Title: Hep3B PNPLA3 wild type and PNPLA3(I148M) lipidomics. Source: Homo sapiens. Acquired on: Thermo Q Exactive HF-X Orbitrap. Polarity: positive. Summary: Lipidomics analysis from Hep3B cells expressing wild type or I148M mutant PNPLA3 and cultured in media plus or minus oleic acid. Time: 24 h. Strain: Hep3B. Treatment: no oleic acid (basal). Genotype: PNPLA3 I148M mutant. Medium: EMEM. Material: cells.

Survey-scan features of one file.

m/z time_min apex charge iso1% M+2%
1531.1508 13.66 8.4e5 - - -
766.5716 13.66 7.1e5 - - -
1564.1279 13.66 6.8e5 - - -
713.6557 13.66 6.2e5 - - -
629.5501 13.67 5.8e6 1 48 11
792.5509 13.67 4.7e6 1 57 -
681.4847 13.67 3.6e6 1 41 20
1540.1298 13.67 1.4e6 1 90 58
1258.0175 13.67 1.2e6 1 60 -
653.5495 13.67 1.0e6 1 47 -
658.5957 13.67 8.9e5 - - -
1570.1755 13.67 8.2e5 1 98 -
1502.1167 13.67 8.0e5 - - -
1427.1033 13.67 7.9e5 - - -
1582.1780 13.67 7.8e5 1 95 -
593.5131 13.67 6.8e5 - - -
728.5589 13.69 2.9e6 - - -
591.5342 13.69 2.5e6 1 51 -
1132.7719 13.69 2.4e6 1 77 32
754.5350 13.69 1.9e6 1 56 -
1544.1625 13.69 1.4e6 1 85 48
1503.1211 13.69 1.2e6 1 43 -
1389.0901 13.69 1.2e6 - - -
1556.1610 13.69 8.1e5 1 65 -
780.9420 13.69 7.3e5 - - -
1506.1442 13.69 6.9e5 - - -
860.6137 13.70 2.0e6 1 63 -
850.5710 13.70 1.1e6 1 43 -
851.6343 13.70 9.4e5 - - -
723.5104 13.70 6.8e5 - - -
696.6496 13.70 5.8e5 - - -
666.6376 13.72 8.0e5 - - -
812.5658 13.72 7.8e5 1 45 -
1401.0901 13.72 6.5e5 1 85 46
669.5454 13.72 6.3e5 - - -
686.5727 13.73 3.3e6 1 66 -
691.5270 13.73 2.5e6 1 62 14
812.5460 13.73 1.3e6 - - -
729.5613 13.73 1.2e6 - - -
858.5975 13.73 8.8e5 - - -
1390.0930 13.73 7.0e5 1 67 -
707.4987 13.75 1.2e6 1 47 -
1363.0733 13.75 9.8e5 - - -
822.5971 13.76 4.8e6 1 54 -
850.6313 13.78 1.8e6 - - -
818.6394 13.78 7.6e5 - - -
1263.8314 13.78 7.5e5 1 69 -
856.6531 13.78 6.4e5 - - -
712.5879 13.79 6.8e5 1 71 -
795.6092 13.82 2.8e6 - - -
774.5347 13.84 1.3e6 1 52 -
771.6372 13.85 1.5e6 1 52 -
890.6375 13.87 1.5e6 1 57 22
970.7192 13.87 1.1e6 1 67 24
992.7014 13.87 6.0e5 - - -
821.6254 13.89 2.0e6 - - -
804.5472 13.89 8.0e5 1 58 -
1123.7820 13.89 8.0e5 1 70 36
641.5493 13.89 6.5e5 1 53 -
703.6549 13.89 6.0e5 - - -
918.6878 13.89 5.9e5 1 75 -
794.6058 13.90 5.1e6 - - -
1106.7561 13.90 3.5e6 1 69 27
610.5861 13.90 2.8e6 1 37 -
842.5923 13.90 1.1e6 1 55 -
688.5205 13.90 8.4e5 - - -
1181.0393 13.91 3.4e6 1 80 34
604.5064 13.91 1.4e6 1 33 -
1154.0762 13.91 9.2e5 1 67 -
264.2686 13.91 8.2e5 - - -
1128.7382 13.91 6.3e5 - - -
742.5724 13.91 6.1e5 1 55 -
631.4698 13.93 5.2e6 1 48 -
824.6155 13.93 4.2e6 1 49 -
820.6216 13.93 3.6e6 - - -
778.5747 13.93 2.8e6 1 58 9
1207.9970 13.93 2.5e6 1 83 29
575.5035 13.93 2.1e6 1 45 -
1207.0550 13.93 1.4e6 1 50 20
530.5294 13.93 1.1e6 1 35 -
438.3787 13.93 8.0e5 - - -
826.6314 13.95 3.1e6 1 48 -
337.2736 13.95 3.1e6 1 30 -
313.2736 13.95 2.5e6 1 23 -
644.4942 13.95 1.0e6 - - -
868.6070 13.95 6.9e5 1 70 -
1279.8247 13.95 6.8e5 1 86 45
636.5561 13.96 7.3e6 1 49 12
1234.0185 13.96 1.7e6 1 96 38
339.2893 13.96 1.3e6 1 30 -
601.5188 13.96 1.0e6 1 51 -
657.4856 13.98 3.5e6 1 29 11
274.2739 13.98 2.3e6 - - -
665.5983 13.98 1.8e6 - - -
668.6169 13.98 1.0e6 - - -
452.3943 13.98 6.6e5 - - -
1260.0348 13.99 7.6e5 1 63 -
1237.8151 14.02 1.9e6 1 73 32
722.5962 14.02 1.3e6 - - -
700.6068 14.02 6.0e5 - - -
745.6554 14.04 3.9e6 1 43 12
707.6056 14.04 1.6e6 1 52 -
1005.8567 14.04 1.6e6 1 65 -
1027.9124 14.04 1.4e6 1 85 -
271.1515 14.04 7.7e5 - - -
723.6017 14.05 3.9e6 1 48 13
729.6613 14.05 2.2e6 1 36 -
748.6138 14.05 2.1e6 1 17 -
665.6551 14.05 2.0e6 - - -
768.5882 14.05 1.6e6 1 47 -
1011.9061 14.05 1.3e6 1 60 24
725.6872 14.05 6.5e5 1 47 -
704.6308 14.07 7.0e5 1 27 -
824.6609 14.07 6.7e5 1 51 28
944.7028 14.08 1.0e6 1 58 19
641.5978 14.10 1.3e6 1 46 13
719.6499 14.10 6.1e5 - - -
658.6247 14.11 8.6e5 1 49 -
687.5766 14.11 7.5e5 1 31 -
818.5667 14.13 2.4e6 1 46 -
655.5659 14.13 1.6e6 1 51 -
691.5274 14.13 1.5e6 1 68 -
618.5815 14.13 7.4e5 1 35 -
732.5895 14.13 7.4e5 - - -
846.6004 14.14 3.2e6 1 55 -
640.5631 14.14 1.1e6 1 35 -
600.5713 14.14 7.6e5 1 40 -
369.3515 14.16 9.2e5 - - -
717.5428 14.16 8.6e5 - - -
1566.1484 14.16 6.1e5 1 80 -
686.5744 14.17 1.5e6 - - -
712.5875 14.17 1.3e6 1 42 -
1540.1319 14.17 9.3e5 1 81 43
792.5512 14.19 3.9e6 1 49 -
629.5503 14.19 3.2e6 1 46 -
772.6216 14.19 2.2e6 1 62 -
860.6142 14.19 1.4e6 1 50 -
814.5330 14.19 7.1e5 1 42 -
866.2012 14.19 7.0e5 1 66 100
1370.8885 14.19 5.8e5 1 85 -
1353.8622 14.21 1.5e6 1 69 50
1026.6767 14.21 7.1e5 1 82 -
888.6468 14.22 1.4e6 1 62 -
1120.7707 14.22 1.0e6 1 72 27
614.5479 14.23 5.3e6 1 41 8
636.6029 14.23 1.1e6 1 24 -
352.2456 14.23 6.8e5 - - -
592.5662 14.25 5.6e6 1 41 11
790.5849 14.25 5.9e5 - - -
574.5555 14.26 5.7e6 1 38 7
807.6351 14.26 3.2e6 1 49 -
660.5558 14.26 1.6e6 1 44 -
665.5117 14.26 1.5e6 1 61 -
852.6472 14.26 7.1e5 - - -
1202.0985 14.26 6.9e5 1 103 -
782.6532 14.26 6.3e5 - - -
804.6287 14.26 6.1e5 - - -
630.5222 14.26 5.9e5 - - -
796.6209 14.28 6.0e6 1 48 17
848.6117 14.28 1.1e6 - - -
641.5114 14.30 4.7e6 1 36 -
781.6197 14.30 4.5e6 1 55 9
626.5136 14.30 3.0e6 1 39 -
822.6369 14.30 2.0e6 1 54 17
890.6629 14.30 2.0e6 1 54 -
1165.0296 14.30 1.2e6 1 71 -
1229.0627 14.30 9.7e5 1 48 -
585.4762 14.30 5.9e5 - - -
605.5838 14.31 5.8e6 1 34 8
636.5558 14.31 4.0e6 1 44 -
862.6312 14.31 3.0e6 1 49 -
1198.0892 14.31 2.5e6 1 73 33
299.2580 14.31 2.1e6 - - -
346.3330 14.31 1.8e6 1 21 -
657.4854 14.31 1.7e6 - - -
667.5269 14.31 1.7e6 1 45 -
570.5468 14.31 1.7e6 - - -
844.5808 14.31 1.4e6 1 56 -
577.4796 14.31 1.1e6 1 38 -
313.3210 14.31 9.4e5 - - -
943.6315 14.31 7.9e5 - - -
341.3047 14.31 7.6e5 - - -
363.2887 14.31 6.7e5 - - -
946.5719 14.31 6.4e5 - - -
820.5840 14.32 5.3e6 1 48 -
938.6768 14.32 2.7e6 1 55 26
662.5717 14.32 2.6e6 1 47 -
1398.1482 14.32 2.1e6 1 76 36
795.1247 14.32 1.8e6 - - -
681.5812 14.32 1.1e6 1 42 -
619.5293 14.32 8.7e5 - - -
1610.2079 14.32 7.9e5 - - -
572.5241 14.32 7.5e5 - - -
1191.0454 14.32 7.1e5 - - -
1584.1885 14.32 5.7e5 - - -
778.6151 14.34 1.9e6 1 48 -
313.2734 14.34 1.5e6 - - -
1372.1329 14.34 1.3e6 1 70 -
603.4951 14.34 1.2e6 1 32 -
339.2891 14.34 8.6e5 - - -
944.6336 14.34 7.6e5 - - -
886.6277 14.34 7.5e5 1 73 -
756.6349 14.35 5.9e6 1 48 16
738.6236 14.35 1.8e6 1 55 -
579.5345 14.35 1.7e6 1 45 -
742.5351 14.35 6.7e5 - - -
800.5554 14.37 2.1e6 1 41 -
1611.2094 14.37 1.3e6 - - -
814.7052 14.37 1.2e6 - - -
576.5706 14.37 1.0e6 - - -
759.6718 14.37 9.2e5 - - -
734.6047 14.37 6.5e5 - - -
866.6535 14.38 2.4e6 - - -
631.5657 14.38 2.2e6 1 41 -
794.5663 14.38 1.5e6 1 42 -
214.4417 14.38 1.5e6 - - -
598.5403 14.38 1.3e6 - - -
1365.0848 14.38 1.0e6 1 64 -
852.5852 14.38 9.6e5 - - -
788.6528 14.40 7.5e6 1 52 -
833.6509 14.40 6.5e6 1 55 14
788.6814 14.40 6.3e6 1 41 -
788.7013 14.40 4.9e6 - - -
788.7252 14.40 1.6e6 1 58 -
1391.1039 14.40 1.3e6 1 72 -
810.6798 14.40 1.1e6 - - -
1524.1919 14.40 8.8e5 1 97 -
792.6691 14.40 7.5e5 - - -
858.6687 14.40 5.7e5 - - -
890.6349 14.41 2.9e6 1 40 -
1602.2390 14.41 1.7e6 1 83 -
624.5550 14.41 1.1e6 1 65 -
788.7511 14.41 1.1e6 - - -
806.6373 14.41 8.9e5 - - -
1520.1541 14.41 6.9e5 - - -
1576.2257 14.43 4.2e6 1 89 -
1550.2102 14.43 3.4e6 1 83 49
1417.1169 14.43 9.7e5 - - -
879.5883 14.43 5.8e5 - - -
629.5071 14.43 5.8e5 - - -
807.8738 14.43 5.7e5 - - -
1508.1616 14.44 2.5e6 1 107 74
788.4806 14.44 1.0e6 - - -
1094.7545 14.44 1.0e6 - - -
768.7925 14.44 9.6e5 - - -
791.6670 14.44 7.9e5 - - -
758.6054 14.44 7.5e5 - - -
867.6558 14.44 6.2e5 - - -
1560.1927 14.46 2.8e6 1 79 50
783.1725 14.46 1.4e6 - - -
1518.1458 14.46 1.2e6 1 82 -
756.4806 14.46 1.1e6 - - -
1579.2320 14.46 9.0e5 - - -
716.5528 14.46 8.1e5 - - -
788.2244 14.46 7.8e5 - - -
830.5215 14.46 6.3e5 - - -
1492.1306 14.47 6.6e6 1 84 34
808.6660 14.47 4.1e6 1 49 -
752.5704 14.47 1.3e6 - - -
1558.2391 14.47 9.3e5 - - -
830.6482 14.47 8.8e5 - - -
1514.1119 14.47 8.2e5 - - -
831.6522 14.47 7.7e5 - - -
789.7044 14.49 2.4e6 - - -
796.1475 14.49 1.4e6 - - -
214.4465 14.49 1.3e6 - - -
789.0101 14.49 7.1e5 - - -
302.7892 14.49 6.0e5 - - -
782.1772 14.50 3.2e6 - - -
795.1332 14.50 3.1e6 - - -
740.6375 14.50 1.2e6 - - -
1578.2349 14.52 2.0e6 - - -
789.5508 14.52 1.8e6 - - -
1556.1595 14.52 1.5e6 - - -
789.0225 14.52 9.2e5 - - -
1568.1667 14.52 7.9e5 - - -
1570.1760 14.52 5.9e5 - - -
1337.8669 14.53 4.9e6 1 64 31
778.5760 14.53 3.5e6 1 45 -
1354.8933 14.53 2.6e6 1 78 35
800.1078 14.53 1.1e6 - - -
757.6386 14.53 1.1e6 - - -
738.6233 14.53 6.6e5 - - -
789.5336 14.55 2.3e6 1 49 -
1359.8471 14.55 1.8e6 1 83 56
811.1000 14.55 1.2e6 - - -
844.5816 14.55 1.2e6 - - -
788.2047 14.55 1.1e6 - - -
1611.2116 14.55 8.0e5 - - -
808.0903 14.55 7.3e5 - - -
834.6032 14.55 5.8e5 - - -
826.5724 14.56 4.4e6 1 56 -
788.4553 14.56 8.3e5 - - -
1172.7641 14.58 8.8e5 1 88 -
872.5672 14.58 7.6e5 - - -
809.5866 14.58 5.7e5 - - -
849.6186 14.59 1.5e6 1 38 -
1598.2077 14.59 9.8e5 1 75 -
788.6831 14.60 5.7e6 - - -
878.5866 14.60 1.5e6 - - -
859.2513 14.60 8.6e5 1 84 -
644.5974 14.60 6.4e5 1 58 -
806.5679 14.60 5.6e5 - - -
828.5748 14.62 8.8e5 - - -
756.5513 14.62 6.6e5 - - -
858.6691 14.62 6.1e5 - - -
848.6158 14.64 1.8e6 - - -
818.5937 14.64 1.1e6 - - -
946.5721 14.65 9.7e5 - - -
766.5738 14.66 9.6e5 1 43 -
703.5396 14.66 5.7e5 - - -
565.5665 14.68 6.8e6 1 38 10
807.6349 14.68 6.3e6 1 40 -
782.6525 14.68 4.6e6 1 51 20
832.6545 14.68 2.6e6 - - -
780.5528 14.68 7.3e5 - - -
588.5519 14.68 5.8e5 - - -
602.5875 14.68 5.8e5 - - -
1120.7707 14.69 6.8e5 1 90 -
804.6326 14.71 2.2e6 1 55 35
818.5628 14.71 1.7e6 1 36 -
655.5648 14.71 1.3e6 1 58 -
1584.1941 14.71 1.1e6 1 78 55
764.6398 14.71 9.9e5 1 74 -
512.4156 14.72 1.2e6 - - -
1311.8513 14.74 3.5e6 1 71 36
1328.8784 14.74 1.7e6 1 73 37
1333.8333 14.74 1.6e6 1 66 29
662.5722 14.74 1.0e6 1 53 -
214.4443 14.74 7.9e5 - - -
890.6631 14.75 8.9e5 - - -
1006.8607 14.75 8.8e5 - - -
667.5276 14.75 7.4e5 1 63 -
707.5411 14.75 6.8e5 - - -
841.6506 14.77 2.7e6 - - -
809.6428 14.77 6.3e5 - - -
860.6147 14.77 5.9e5 - - -
988.7300 14.78 1.6e6 1 62 -
1124.7655 14.78 6.6e5 1 77 51
712.5866 14.78 6.5e5 - - -
730.6618 14.80 8.0e5 - - -
842.6544 14.81 8.5e5 1 31 -
568.5665 14.81 6.9e5 1 43 -
840.6464 14.83 5.6e6 - - -
602.5478 14.83 9.8e5 1 44 -
580.5659 14.83 9.1e5 1 43 -
562.5559 14.84 1.0e6 1 34 -
844.6076 14.84 8.4e5 1 61 -
686.5726 14.86 5.2e6 1 47 -
691.5271 14.86 3.8e6 1 49 -
707.4986 14.86 2.1e6 1 44 -
745.6561 14.88 4.2e6 1 45 12
341.3050 14.88 8.7e5 1 38 -
669.5458 14.88 5.8e5 - - -
707.6052 14.89 1.6e6 - - -
1028.9168 14.89 8.5e5 1 49 -
776.6169 14.90 5.7e6 1 47 14
781.5831 14.90 1.4e6 - - -
1005.8561 14.90 1.3e6 - - -
725.6076 14.90 5.7e5 - - -
227.0702 14.93 1.3e6 - - -
654.5794 14.93 1.3e6 1 39 -
831.6939 14.93 9.5e5 - - -
632.5974 14.93 7.3e5 1 45 -
1151.8140 14.95 2.4e6 1 76 25
1156.7693 14.95 2.2e6 1 67 30
725.6869 14.95 7.2e5 1 47 -
630.6177 14.95 7.1e5 1 41 -
614.5870 14.95 6.9e5 1 46 -
1116.7768 14.95 6.7e5 1 68 35
868.6059 14.95 6.7e5 1 66 -
688.5874 14.98 5.2e6 1 50 16
709.5168 14.98 2.0e6 1 46 16
693.5431 15.00 5.2e6 1 45 11
671.5612 15.00 1.0e6 1 41 -
271.1515 15.00 7.9e5 - - -
761.6512 15.01 3.0e6 1 41 11
729.6612 15.01 2.1e6 - - -
796.6654 15.01 1.7e6 1 46 12
1027.9131 15.01 1.2e6 - - -
818.6462 15.01 9.0e5 1 48 -
708.6093 15.01 8.3e5 - - -
719.5585 15.03 4.6e6 1 50 11
723.6015 15.03 3.9e6 1 50 -
735.5322 15.03 1.7e6 1 56 17
697.5772 15.03 9.4e5 1 58 -
794.5684 15.03 6.8e5 - - -
741.6137 15.03 6.1e5 1 54 -
714.6031 15.04 5.5e6 1 51 13
821.6510 15.04 2.0e6 - - -
828.6914 15.04 9.6e5 - - -
822.6360 15.06 2.4e6 1 60 -
1484.9201 15.07 1.7e6 1 72 46
1354.8940 15.07 1.0e6 1 80 54
800.6184 15.07 6.1e5 - - -
1359.8486 15.07 6.1e5 1 68 -
1337.8671 15.09 2.3e6 1 80 33
818.5906 15.09 1.7e6 1 47 -
369.3514 15.09 1.0e6 1 39 -
1201.9925 15.10 1.2e6 - - -
